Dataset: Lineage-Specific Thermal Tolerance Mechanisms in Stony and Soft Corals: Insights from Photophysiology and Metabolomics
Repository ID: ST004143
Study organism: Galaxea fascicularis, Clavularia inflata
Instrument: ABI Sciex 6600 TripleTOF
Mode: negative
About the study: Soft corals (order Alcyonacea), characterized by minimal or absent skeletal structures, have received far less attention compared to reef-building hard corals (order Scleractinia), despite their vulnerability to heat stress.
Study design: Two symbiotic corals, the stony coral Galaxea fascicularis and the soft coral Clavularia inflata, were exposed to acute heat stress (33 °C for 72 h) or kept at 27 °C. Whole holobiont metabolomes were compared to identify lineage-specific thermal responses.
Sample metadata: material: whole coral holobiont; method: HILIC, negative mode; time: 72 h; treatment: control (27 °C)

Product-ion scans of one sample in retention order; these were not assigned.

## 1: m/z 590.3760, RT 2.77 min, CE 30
{"mzs": [143.0690,171.0957,198.0340,198.0438,307.1031,323.0776,340.0469,340.0715,465.3101,590.3731], "intensities": [65,3,9,14,9,14,24,14,11,100]}

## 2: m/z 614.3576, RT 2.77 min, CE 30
{"mzs": [115.0366,132.8930,357.9941,556.3098,564.3168,564.3557,564.3848,578.2828], "intensities": [14,11,32,4,9,20,100,36]}

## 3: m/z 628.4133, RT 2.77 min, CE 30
{"mzs": [130.8882,146.8656,200.0451,218.1015,253.0791,365.3210,409.3047,592.1403,628.4080], "intensities": [18,50,39,58,13,38,100,19,20]}

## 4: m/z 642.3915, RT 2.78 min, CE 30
{"mzs": [143.0714,146.8657,301.9776,592.3870,592.4116], "intensities": [34,17,10,100,41]}

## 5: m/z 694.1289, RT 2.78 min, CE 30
{"mzs": [533.1568,582.1447,606.2633,606.2886,609.1739,620.4253,644.4357,645.1645,656.1374,656.1699], "intensities": [49,76,13,52,58,39,40,100,40,40]}

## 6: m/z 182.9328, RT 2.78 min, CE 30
{"mzs": [61.9905,109.0167,152.9243], "intensities": [100,51,24]}

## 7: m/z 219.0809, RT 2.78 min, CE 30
{"mzs": [59.0133,79.9574,144.8693,152.9271,182.9331], "intensities": [5,27,7,100,8]}

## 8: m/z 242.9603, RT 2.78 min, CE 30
{"mzs": [96.9590], "intensities": [100]}

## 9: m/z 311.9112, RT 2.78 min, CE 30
{"mzs": [257.9208], "intensities": [100]}

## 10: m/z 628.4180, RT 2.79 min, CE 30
{"mzs": [200.0524,218.0866,218.1004,236.1145,365.3156,365.3290,409.3121,628.4170], "intensities": [21,15,17,10,9,19,100,58]}

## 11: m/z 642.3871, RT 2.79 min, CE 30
{"mzs": [132.8874,143.0676,143.0769,146.8632,356.9652,592.3820,592.4088], "intensities": [7,4,5,5,4,42,100]}

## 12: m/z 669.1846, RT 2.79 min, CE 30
{"mzs": [505.1466,533.1138,533.1250,533.1483,533.1724,551.1510,565.1828,609.1482,609.1652,609.1901,619.4237,657.4818,657.5034,657.5474,669.1763], "intensities": [24,8,16,100,6,12,17,37,92,13,18,39,91,14,18]}

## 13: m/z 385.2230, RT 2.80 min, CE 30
{"mzs": [142.9711], "intensities": [100]}

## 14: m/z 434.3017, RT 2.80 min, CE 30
{"mzs": [108.0431,144.9672,255.2309,317.8888,318.8892,354.1986,361.8857,398.1927], "intensities": [68,16,94,47,23,49,100,79]}

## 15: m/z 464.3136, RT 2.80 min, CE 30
{"mzs": [78.9587,140.0121,196.0361,267.2658,403.2612,464.3142], "intensities": [2,5,16,5,3,100]}

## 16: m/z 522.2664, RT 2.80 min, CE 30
{"mzs": [195.9718,196.0288,462.3123,464.3087,464.3451,464.3648,486.2673,522.2676], "intensities": [5,9,8,100,15,3,8,4]}

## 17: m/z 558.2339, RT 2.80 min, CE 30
{"mzs": [197.9538,253.9796,283.2606,360.1512,508.3422,508.4958,520.2451,522.2559,522.2844], "intensities": [2,3,26,3,84,3,4,100,3]}

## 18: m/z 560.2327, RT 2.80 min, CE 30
{"mzs": [283.2579,283.2738,284.2636,508.3352,508.3835,510.3392,522.2606,522.5851,524.2508], "intensities": [24,8,16,56,5,3,80,3,100]}

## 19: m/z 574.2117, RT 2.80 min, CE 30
{"mzs": [154.8957,213.9339,513.1605,522.3365,536.2112,538.2131,538.2366,538.2856,574.2090], "intensities": [6,18,15,9,11,16,100,9,10]}

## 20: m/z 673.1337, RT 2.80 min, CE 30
{"mzs": [534.1446,538.2595,561.1385,579.1391,593.1503,593.2336,621.4238,637.1592,673.1360], "intensities": [4,7,3,5,17,5,2,96,100]}

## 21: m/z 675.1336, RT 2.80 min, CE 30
{"mzs": [142.9737,352.9914,464.9879,563.1624,593.1619,597.1622,637.1426,637.1642,639.1589,639.1899,673.5122,675.1330], "intensities": [1,5,2,2,20,2,21,35,29,29,2,100]}

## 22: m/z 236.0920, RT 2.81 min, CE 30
{"mzs": [88.0414], "intensities": [100]}

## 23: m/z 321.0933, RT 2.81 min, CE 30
{"mzs": [46.9964,187.0915], "intensities": [75,100]}

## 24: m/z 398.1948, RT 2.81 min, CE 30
{"mzs": [43.0227,57.0364,207.1286], "intensities": [43,100,95]}

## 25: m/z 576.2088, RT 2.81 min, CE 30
{"mzs": [156.8971,213.9342,215.9267,434.9633,527.2335,527.2589,538.2353,540.2230,540.2474,540.2722,576.2151], "intensities": [9,4,6,3,3,38,100,48,21,3,8]}

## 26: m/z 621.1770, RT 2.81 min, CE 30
{"mzs": [219.1067,327.2408,328.2359,356.9862,547.3494,585.1927,585.2224,585.2687], "intensities": [3,5,19,22,24,100,12,2]}

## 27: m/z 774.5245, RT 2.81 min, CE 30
{"mzs": [128.8917,130.8900,319.2361,686.3733,688.3615,692.4438,722.3446,724.3320,738.4886,756.5209,774.5307], "intensities": [2,11,5,28,26,2,6,12,8,48,100]}

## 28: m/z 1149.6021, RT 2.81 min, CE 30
{"mzs": [1149.5425,1149.6182,1149.6943,1149.7455], "intensities": [2,100,2,2]}

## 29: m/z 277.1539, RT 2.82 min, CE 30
{"mzs": [240.9148,258.9171], "intensities": [32,100]}

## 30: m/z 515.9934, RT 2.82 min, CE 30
{"mzs": [246.9776,464.3073,466.3315], "intensities": [2,6,100]}

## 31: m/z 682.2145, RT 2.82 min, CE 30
{"mzs": [218.1067,219.1119,366.3179,409.2972,409.3188,410.3124,411.3142,411.3260,546.1649,547.1819,548.1836,548.2001,578.1797,578.2219,590.1403,590.1743,622.1824,622.1996,628.4183,629.4158,630.4269,630.4454,632.4071,682.2082], "intensities": [5,2,16,3,32,12,35,17,8,8,4,8,40,12,12,65,12,31,100,8,79,25,19,28]}

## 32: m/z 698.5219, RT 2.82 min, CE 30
{"mzs": [146.8661,648.4243,648.4724,698.5247], "intensities": [2,14,1,100]}

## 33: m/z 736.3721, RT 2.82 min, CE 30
{"mzs": [92.9243,686.3835], "intensities": [92,100]}

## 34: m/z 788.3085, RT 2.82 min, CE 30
{"mzs": [144.8702,310.0223,702.3420,738.2941,738.3160], "intensities": [86,15,34,24,100]}

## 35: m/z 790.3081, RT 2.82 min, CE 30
{"mzs": [146.8651,738.3170,740.3011,740.3448], "intensities": [87,40,30,100]}

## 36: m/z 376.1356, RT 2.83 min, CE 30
{"mzs": [130.8899,216.9991], "intensities": [78,100]}

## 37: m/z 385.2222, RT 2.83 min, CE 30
{"mzs": [59.0132], "intensities": [100]}

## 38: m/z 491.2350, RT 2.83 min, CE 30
{"mzs": [140.9794,142.9785,195.9680,197.9710,248.9781,250.9763,301.9925,305.9843,455.3165,491.2332], "intensities": [27,40,74,21,65,24,26,39,48,100]}

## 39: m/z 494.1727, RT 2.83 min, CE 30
{"mzs": [196.0368,255.1418,412.1984,413.1892,436.2863,436.3015], "intensities": [22,25,81,24,58,100]}

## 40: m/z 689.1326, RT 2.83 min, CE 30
{"mzs": [609.1646,653.1546,653.1722,658.5251,689.1388], "intensities": [28,100,21,29,20]}
